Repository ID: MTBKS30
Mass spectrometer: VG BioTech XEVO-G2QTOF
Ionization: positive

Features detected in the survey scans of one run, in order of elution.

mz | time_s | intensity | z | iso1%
195.994 | 644 | 1.6e2 | - | -
113.016 | 644 | 4.0e2 | - | -
171.142 | 644 | 2.1e2 | - | -
112.518 | 644 | 3.5e2 | - | -
156.988 | 644 | 2.3e2 | - | -
140.995 | 644 | 2.6e2 | - | -
91.501 | 644 | 2.6e2 | - | -
267.265 | 645 | 2.9e2 | - | -
131.533 | 645 | 2.8e2 | - | -
160.982 | 645 | 1.4e2 | - | -
148.059 | 645 | 1.3e2 | - | -
223.992 | 645 | 1.7e2 | - | -
284.260 | 645 | 1.7e2 | - | -
156.994 | 645 | 1.6e2 | - | -
171.149 | 645 | 1.3e2 | - | -
158.981 | 645 | 1.2e2 | - | -
178.989 | 645 | 1.1e2 | - | -
132.530 | 645 | 1.4e2 | - | -
354.418 | 646 | 1.4e2 | - | -
225.172 | 646 | 1.2e2 | - | -
141.983 | 646 | 3.1e2 | - | -
186.983 | 646 | 2.7e2 | - | -
128.106 | 646 | 1.6e2 | - | -
91.504 | 646 | 2.5e2 | - | -
142.126 | 646 | 1.9e2 | - | -
163.037 | 646 | 1.9e2 | - | -
158.960 | 646 | 1.2e2 | - | -
286.904 | 646 | 1.7e2 | - | -
354.408 | 646 | 1.5e2 | - | -
102.126 | 647 | 1.4e2 | - | -
547.365 | 647 | 1.6e2 | - | -
190.957 | 647 | 2.0e2 | - | -
113.013 | 647 | 1.7e2 | - | -
227.199 | 648 | 1.3e2 | - | -
110.020 | 648 | 2.2e2 | - | -
326.378 | 649 | 1.1e2 | - | -
284.913 | 649 | 2.7e2 | - | -
104.106 | 649 | 1.4e2 | - | -
452.397 | 649 | 1.3e2 | - | -
268.268 | 649 | 2.6e2 | - | -
297.235 | 649 | 1.4e2 | - | -
171.142 | 649 | 1.3e2 | - | -
255.238 | 650 | 2.3e2 | - | -
408.372 | 650 | 1.2e2 | - | -
597.459 | 650 | 1.5e2 | - | -
284.260 | 650 | 1.4e2 | - | -
363.316 | 651 | 2.3e2 | - | -
281.237 | 651 | 1.9e2 | - | -
213.182 | 651 | 1.4e2 | - | -
297.249 | 652 | 2.3e2 | - | -
163.037 | 652 | 2.0e2 | - | -
401.265 | 652 | 1.8e2 | - | -
182.191 | 652 | 1.4e2 | - | -
158.118 | 652 | 1.3e2 | - | -
255.228 | 653 | 4.0e2 | - | -
547.349 | 653 | 3.1e2 | - | -
381.082 | 653 | 2.3e2 | - | -
614.485 | 653 | 2.3e2 | - | -
123.116 | 653 | 2.0e2 | - | -
255.232 | 653 | 3.9e2 | - | -
465.370 | 653 | 2.6e2 | - | -
259.209 | 653 | 1.7e2 | - | -
112.517 | 653 | 1.5e2 | - | -
371.100 | 653 | 1.4e2 | - | -
241.215 | 653 | 1.3e2 | - | -
526.441 | 653 | 3.0e2 | - | -
570.603 | 653 | 2.5e2 | - | -
466.413 | 653 | 2.4e2 | - | -
522.594 | 653 | 2.3e2 | - | -
592.388 | 653 | 2.2e2 | - | -
422.361 | 653 | 1.8e2 | - | -
282.280 | 653 | 1.5e2 | - | -
235.134 | 653 | 1.4e2 | - | -
299.264 | 653 | 1.4e2 | - | -
723.473 | 653 | 1.4e2 | - | -
335.194 | 653 | 1.4e2 | - | -
111.115 | 653 | 1.3e2 | - | -
95.084 | 653 | 1.2e2 | - | -
465.380 | 654 | 4.0e2 | - | -
438.376 | 654 | 3.9e2 | - | -
265.252 | 654 | 2.7e2 | - | -
137.131 | 654 | 2.2e2 | - | -
109.521 | 654 | 1.5e2 | - | -
553.428 | 654 | 1.4e2 | - | -
327.248 | 654 | 1.3e2 | - | -
422.381 | 654 | 3.7e2 | - | -
635.412 | 654 | 3.5e2 | - | -
421.359 | 654 | 3.2e2 | - | -
443.336 | 654 | 1.8e2 | - | -
607.258 | 654 | 1.8e2 | - | -
510.428 | 654 | 1.6e2 | - | -
247.247 | 654 | 1.3e2 | - | -
509.403 | 655 | 2.3e2 | - | -
422.389 | 655 | 1.8e2 | - | -
394.359 | 655 | 1.8e2 | - | -
165.168 | 655 | 1.8e2 | - | -
767.487 | 655 | 1.7e2 | - | -
143.127 | 655 | 1.4e2 | - | -
511.257 | 655 | 1.3e2 | - | -
334.304 | 655 | 1.2e2 | - | -
